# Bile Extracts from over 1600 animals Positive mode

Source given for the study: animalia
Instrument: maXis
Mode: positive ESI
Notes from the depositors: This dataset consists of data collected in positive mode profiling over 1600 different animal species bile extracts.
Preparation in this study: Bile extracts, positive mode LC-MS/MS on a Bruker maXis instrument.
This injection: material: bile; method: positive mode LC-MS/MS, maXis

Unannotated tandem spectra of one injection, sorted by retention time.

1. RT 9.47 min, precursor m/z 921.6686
Mass: 921.6667 794.5287 919.6641 794.6119 918.6423 283.2654 256.9510 561.4933 546.8279 725.5483 329.0861 514.4421 666.4689 216.9283 264.2654
int: 100.0 3.1 2.6 2.5 1.6 1.4 1.3 1.3 1.3 1.3 1.2 1.2 1.2 1.2 1.2

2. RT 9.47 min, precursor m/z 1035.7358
Mass: 1035.7310 226.9525 362.9151 430.9019 158.9670 966.6979 294.9409 309.2689 1033.8068 560.5173 965.7131 227.9578
int: 100.0 36.3 11.6 6.7 4.5 4.1 3.9 3.2 3.1 2.9 2.8 2.4

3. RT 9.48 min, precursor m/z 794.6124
Mass: 794.6142 666.4819 560.5007 725.5639 146.9818 542.5052 726.5443 666.4066 560.4396 184.0749 543.4486 667.4901 725.4870 185.0831 561.4551 613.5042 158.9658 728.2724
int: 100.0 16.3 8.8 8.5 7.5 7.2 7.1 6.3 5.8 5.6 5.5 5.1 4.7 4.6 3.9 3.9 3.8 3.6

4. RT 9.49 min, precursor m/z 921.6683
Mass: 921.6660 283.2635 560.4979 226.9560 918.6645 794.6341 795.6110 919.6440 810.6207 666.5043 146.9834 623.7651 284.2631 162.9975 284.1261 300.8997 498.8917
int: 100.0 3.0 1.6 1.5 1.5 1.5 1.4 1.3 1.1 1.1 1.1 1.0 0.9 0.8 0.8 0.8 0.8

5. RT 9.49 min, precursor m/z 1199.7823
Mass: 1199.7837 1197.7490 725.5698 226.9480 672.6852 498.8870 810.6006 620.2707 785.3283 794.5548 725.5292 797.6284
int: 100.0 6.3 2.3 2.3 2.3 2.1 2.1 2.0 2.0 1.9 1.8 1.8

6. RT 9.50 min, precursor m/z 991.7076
Mass: 991.7081 216.9230 794.5475 309.2812 921.6744 988.7010 226.9534 310.2860 542.4949 794.6226 226.8994 561.4771 560.5089 796.5942 245.1211 362.9349 379.9110 184.0641
int: 100.0 3.3 2.4 2.3 2.3 2.1 1.8 1.7 1.6 1.5 1.5 1.4 1.4 1.4 1.2 1.1 1.0 1.0

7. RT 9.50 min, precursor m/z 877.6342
Mass: 877.6378 810.6061 751.5317 810.5492 811.5891 808.5814 146.9835 284.2685 270.9816 226.9555 158.9659 811.5191 605.5453 875.5920 733.5312 543.5068 753.5020 666.4810
int: 100.0 6.4 4.1 3.9 2.6 2.6 2.2 2.2 2.2 1.8 1.8 1.8 1.7 1.6 1.4 1.4 1.4 1.3

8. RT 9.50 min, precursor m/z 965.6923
Mass: 226.9516 965.6896 158.9684 560.5017 362.9182 294.9387 352.8936 846.6830 227.9607 561.4951 420.9049 426.2305 283.2619 146.9704 963.6658 577.2637 217.9358 178.1019
int: 100.0 85.7 11.7 11.2 8.9 8.0 5.5 4.7 4.6 4.6 4.4 4.1 4.1 4.0 4.0 3.7 3.6 3.4

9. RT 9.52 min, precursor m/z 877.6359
Mass: 877.6378 810.6030 146.9841 751.5278 627.5262 226.9516 810.5489 811.5966 875.6174 605.5352 625.5077 200.9486 752.5232 810.4940 808.5706 812.6027 336.9210 216.9147
int: 100.0 5.1 5.0 4.1 3.3 3.3 2.8 2.5 2.2 2.2 2.0 1.9 1.4 1.4 1.4 1.3 1.3 1.3

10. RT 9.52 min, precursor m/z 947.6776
Mass: 947.6826 810.5970 226.9523 146.9856 811.5960 226.9217 627.5306 752.5258 751.5386 945.6533 216.9225 877.6216 605.5437 410.8544 607.5590 628.5094 310.2719 404.9202
int: 100.0 5.8 4.4 4.2 2.9 2.6 2.3 2.1 2.1 2.0 2.0 1.6 1.4 1.2 1.2 1.1 1.1 1.0

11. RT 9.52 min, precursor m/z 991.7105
Mass: 991.7100 226.9509 216.9137 921.6497 362.9232 560.5022 312.0441 309.2780 420.8710 725.5499 666.4600 795.5995 175.9507 158.9594 197.0760 795.6503 810.5500 200.9556
int: 100.0 9.0 5.7 4.4 3.3 3.3 3.0 2.9 2.9 2.8 2.8 2.5 2.4 2.3 2.2 2.2 2.2 2.2

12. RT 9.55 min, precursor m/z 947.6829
Mass: 947.6763 226.9505 216.9248 811.5971 810.6113 810.5294 751.4944 336.9328 294.9364 627.5418 310.2817 146.9854 605.5284 309.2870 158.9676 945.6465 200.9573 808.6062
int: 100.0 10.0 3.4 3.0 2.8 2.7 2.4 2.0 1.9 1.9 1.8 1.7 1.7 1.7 1.6 1.6 1.5 1.4
